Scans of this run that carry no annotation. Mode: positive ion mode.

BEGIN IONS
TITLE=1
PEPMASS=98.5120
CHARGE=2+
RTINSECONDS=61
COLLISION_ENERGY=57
87.004 100
113.964 66
56.942 52
72.937 46
57.935 23
90.948 21
55.935 18
131.974 13
131.790 12
126.576 11
113.956 11
182.905 11
75.495 11
110.987 11
END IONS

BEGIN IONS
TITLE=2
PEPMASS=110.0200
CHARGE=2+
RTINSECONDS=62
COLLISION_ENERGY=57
87.004 100
113.964 47
77.999 24
131.974 19
72.937 13
96.009 10
90.948 8
87.505 4
98.512 4
89.507 3
116.918 3
57.727 3
55.737 2
96.001 2
72.708 2
END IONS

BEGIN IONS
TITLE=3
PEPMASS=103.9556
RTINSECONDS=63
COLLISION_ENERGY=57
62.929 100
103.956 1
END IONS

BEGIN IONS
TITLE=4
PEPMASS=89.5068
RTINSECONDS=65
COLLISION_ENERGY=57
87.004 100
72.937 61
77.999 16
55.935 12
71.929 3
74.998 2
68.993 1
72.044 1
END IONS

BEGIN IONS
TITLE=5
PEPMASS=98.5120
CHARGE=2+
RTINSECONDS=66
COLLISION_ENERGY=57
56.942 100
72.937 69
87.004 48
113.964 40
55.935 20
90.948 19
131.974 13
57.943 9
96.009 6
57.935 6
77.999 5
108.958 5
87.847 5
123.449 5
52.148 4
END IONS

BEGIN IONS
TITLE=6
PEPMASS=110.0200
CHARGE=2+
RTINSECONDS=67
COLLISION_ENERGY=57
87.004 100
113.964 48
131.975 16
77.999 15
96.009 12
72.937 12
218.581 12
90.948 10
98.512 8
216.801 5
102.036 5
166.023 5
89.168 5
END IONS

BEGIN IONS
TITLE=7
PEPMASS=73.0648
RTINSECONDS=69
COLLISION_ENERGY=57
73.028 100
73.065 31
72.937 25
END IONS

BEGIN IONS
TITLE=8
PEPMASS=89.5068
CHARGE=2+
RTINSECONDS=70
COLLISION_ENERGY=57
113.964 100
87.004 76
72.937 47
131.974 38
108.958 15
77.999 13
55.935 10
75.496 9
99.948 9
96.009 8
98.512 5
154.990 4
115.943 3
87.505 3
71.929 2
133.954 2
89.507 2
72.044 2
66.491 2
114.965 1
117.958 1
84.501 1
107.950 1
END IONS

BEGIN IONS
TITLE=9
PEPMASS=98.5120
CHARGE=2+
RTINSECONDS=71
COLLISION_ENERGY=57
56.942 100
72.937 67
87.004 36
113.964 27
90.948 21
55.935 18
77.999 9
131.975 9
57.943 8
57.935 6
67.909 4
53.805 4
72.802 4
74.192 4
55.597 4
END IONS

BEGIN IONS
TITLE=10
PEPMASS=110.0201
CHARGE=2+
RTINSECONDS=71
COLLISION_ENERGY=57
87.004 100
113.964 38
77.999 25
72.937 14
131.974 13
96.010 8
199.877 6
90.948 6
100.828 6
50.008 5
52.103 5
179.271 5
93.568 4
52.474 4
62.687 4
END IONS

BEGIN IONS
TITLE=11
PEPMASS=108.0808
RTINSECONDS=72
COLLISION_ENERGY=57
108.081 100
80.050 18
END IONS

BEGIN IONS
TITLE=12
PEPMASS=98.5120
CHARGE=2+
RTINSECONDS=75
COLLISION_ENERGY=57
56.942 100
72.937 69
87.004 45
113.964 39
55.935 24
90.948 23
57.935 12
131.974 11
57.943 9
77.999 8
96.010 5
89.535 5
59.385 4
54.092 4
END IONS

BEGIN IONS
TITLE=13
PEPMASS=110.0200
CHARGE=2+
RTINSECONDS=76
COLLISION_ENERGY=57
87.004 100
113.964 47
77.999 17
131.974 16
72.937 11
96.009 10
90.948 6
136.857 5
59.198 5
151.838 5
66.806 5
136.949 5
END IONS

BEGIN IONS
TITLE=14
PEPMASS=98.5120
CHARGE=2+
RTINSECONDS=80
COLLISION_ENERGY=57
56.942 100
72.937 67
87.004 43
113.964 28
90.948 22
55.935 16
131.974 8
57.935 6
102.644 5
117.582 5
167.834 5
57.943 5
68.734 5
66.597 5
166.244 4
END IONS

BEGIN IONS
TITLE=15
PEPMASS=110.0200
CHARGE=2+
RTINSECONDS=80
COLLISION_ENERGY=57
87.004 100
113.964 48
131.974 20
77.999 18
90.947 12
96.009 11
72.937 10
213.830 7
150.745 7
149.006 7
188.125 7
83.979 6
76.091 6
181.577 6
100.493 6
170.353 6
168.199 6
196.423 6
189.266 5
END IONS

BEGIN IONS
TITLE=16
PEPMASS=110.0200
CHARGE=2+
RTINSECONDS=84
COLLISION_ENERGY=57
87.004 100
113.964 39
77.999 19
131.974 14
72.937 10
96.009 8
90.947 7
67.510 5
73.990 5
55.817 5
213.626 4
104.041 4
61.203 4
151.121 4
156.025 4
63.089 4
END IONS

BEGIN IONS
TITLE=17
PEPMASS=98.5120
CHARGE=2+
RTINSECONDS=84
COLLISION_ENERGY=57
56.942 100
72.937 64
87.004 49
113.964 42
55.935 19
131.975 17
90.948 15
57.943 7
73.937 7
136.854 6
50.776 6
55.397 6
141.952 6
111.756 6
73.908 6
136.128 5
141.096 5
90.974 5
84.569 5
END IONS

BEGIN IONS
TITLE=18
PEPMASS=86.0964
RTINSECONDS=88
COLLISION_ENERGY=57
86.097 100
69.070 9
END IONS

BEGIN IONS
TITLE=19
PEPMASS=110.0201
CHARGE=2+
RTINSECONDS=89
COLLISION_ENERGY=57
87.004 100
113.964 37
77.999 16
72.937 14
131.974 10
96.009 8
90.948 7
68.897 6
102.438 6
END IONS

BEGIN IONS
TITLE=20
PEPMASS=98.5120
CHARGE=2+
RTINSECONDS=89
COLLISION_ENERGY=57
56.942 100
72.937 82
90.948 35
87.004 26
55.935 22
113.964 19
131.974 11
57.943 6
73.938 5
96.010 4
57.935 4
51.475 4
55.309 3
77.999 3
143.461 3
END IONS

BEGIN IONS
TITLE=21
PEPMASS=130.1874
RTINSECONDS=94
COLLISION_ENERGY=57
57.070 100
74.096 86
53.002 4
END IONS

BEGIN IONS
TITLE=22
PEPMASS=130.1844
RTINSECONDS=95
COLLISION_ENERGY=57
57.070 100
74.096 90
126.880 2
END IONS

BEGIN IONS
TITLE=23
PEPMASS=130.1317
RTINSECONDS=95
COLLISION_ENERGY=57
57.070 100
74.096 89
53.002 3
130.136 2
72.081 2
END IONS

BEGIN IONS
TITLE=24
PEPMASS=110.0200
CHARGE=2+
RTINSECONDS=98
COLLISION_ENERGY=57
87.004 100
113.964 40
131.975 18
96.009 16
72.937 15
77.999 15
90.948 11
138.634 8
118.698 8
75.828 7
124.958 7
51.873 6
END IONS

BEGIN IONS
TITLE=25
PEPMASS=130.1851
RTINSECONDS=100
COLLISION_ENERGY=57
57.070 100
74.096 81
53.002 4
72.081 2
END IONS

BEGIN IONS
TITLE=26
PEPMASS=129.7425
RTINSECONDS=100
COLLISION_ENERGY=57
57.070 100
74.096 78
53.002 3
95.924 2
END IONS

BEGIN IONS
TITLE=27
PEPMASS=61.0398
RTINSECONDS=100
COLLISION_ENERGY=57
61.040 100
END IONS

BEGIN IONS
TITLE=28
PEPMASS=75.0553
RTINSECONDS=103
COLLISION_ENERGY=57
58.029 100
75.055 32
END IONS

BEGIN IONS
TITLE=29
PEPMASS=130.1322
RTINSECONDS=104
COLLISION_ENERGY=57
57.070 100
74.096 80
53.002 5
130.136 2
105.876 2
END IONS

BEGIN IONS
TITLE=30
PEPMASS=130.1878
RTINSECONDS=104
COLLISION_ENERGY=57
57.070 100
74.096 81
53.002 2
70.004 2
END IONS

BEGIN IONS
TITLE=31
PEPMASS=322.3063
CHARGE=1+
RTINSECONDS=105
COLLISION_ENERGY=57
130.159 100
57.070 6
74.096 5
END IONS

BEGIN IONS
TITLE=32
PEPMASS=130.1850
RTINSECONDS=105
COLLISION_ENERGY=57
57.070 100
74.096 88
72.081 2
53.003 2
END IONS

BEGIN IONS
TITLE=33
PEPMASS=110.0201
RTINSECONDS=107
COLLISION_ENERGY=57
87.004 100
77.999 24
72.937 13
96.009 10
END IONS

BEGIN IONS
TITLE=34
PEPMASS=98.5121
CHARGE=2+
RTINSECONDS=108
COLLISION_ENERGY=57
56.942 100
72.937 73
90.948 38
87.004 27
113.964 27
57.935 20
55.935 16
115.423 12
134.745 11
114.549 11
57.142 10
63.445 10
END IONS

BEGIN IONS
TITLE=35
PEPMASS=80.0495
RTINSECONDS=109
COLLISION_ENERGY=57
80.049 100
53.039 4
END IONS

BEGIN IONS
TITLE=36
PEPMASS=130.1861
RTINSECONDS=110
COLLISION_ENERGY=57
57.070 100
74.096 97
53.002 2
END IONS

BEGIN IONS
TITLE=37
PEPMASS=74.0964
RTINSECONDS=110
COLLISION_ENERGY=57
74.096 100
57.070 9
END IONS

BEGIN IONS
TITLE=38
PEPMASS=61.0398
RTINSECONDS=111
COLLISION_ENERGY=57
61.040 100
END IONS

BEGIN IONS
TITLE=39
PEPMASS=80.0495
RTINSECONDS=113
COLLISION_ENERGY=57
80.049 100
53.039 4
END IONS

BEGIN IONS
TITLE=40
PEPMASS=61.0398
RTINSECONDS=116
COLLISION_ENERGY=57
61.040 100
58.058 2
52.634 1
END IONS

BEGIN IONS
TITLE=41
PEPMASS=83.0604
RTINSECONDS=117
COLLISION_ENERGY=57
83.060 100
56.050 3
END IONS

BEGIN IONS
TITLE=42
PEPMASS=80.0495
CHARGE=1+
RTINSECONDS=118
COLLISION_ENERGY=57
80.049 100
53.039 3
END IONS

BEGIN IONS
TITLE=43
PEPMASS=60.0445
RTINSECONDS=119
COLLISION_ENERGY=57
60.045 100
50.525 1
END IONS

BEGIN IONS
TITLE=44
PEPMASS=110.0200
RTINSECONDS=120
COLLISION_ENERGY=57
87.004 100
90.947 16
77.999 16
96.009 12
END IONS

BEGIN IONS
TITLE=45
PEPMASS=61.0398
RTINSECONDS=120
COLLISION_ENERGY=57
61.040 100
50.103 1
58.248 1
END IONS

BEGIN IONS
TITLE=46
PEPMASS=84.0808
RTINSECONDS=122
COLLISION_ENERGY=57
84.081 100
56.050 51
END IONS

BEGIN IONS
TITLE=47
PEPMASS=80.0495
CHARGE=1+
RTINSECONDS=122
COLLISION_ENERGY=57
80.050 100
53.039 4
END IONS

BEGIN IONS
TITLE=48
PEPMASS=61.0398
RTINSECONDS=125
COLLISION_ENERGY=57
61.040 100
53.430 2
END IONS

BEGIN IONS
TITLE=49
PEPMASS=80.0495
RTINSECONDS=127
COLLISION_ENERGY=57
80.049 100
53.039 4
END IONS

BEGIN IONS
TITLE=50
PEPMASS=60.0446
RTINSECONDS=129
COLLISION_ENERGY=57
60.045 100
60.081 8
END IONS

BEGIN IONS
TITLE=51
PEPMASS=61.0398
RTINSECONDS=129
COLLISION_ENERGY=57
61.040 100
51.826 2
54.899 2
END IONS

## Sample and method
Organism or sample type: Homo sapiens
Mass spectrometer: Thermo Q Exactive HF hybrid Orbitrap
This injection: strain: A549; time: 4 days; treatment: mock infection (DMEM only); material: A549 cells; genotype: Human
Dataset: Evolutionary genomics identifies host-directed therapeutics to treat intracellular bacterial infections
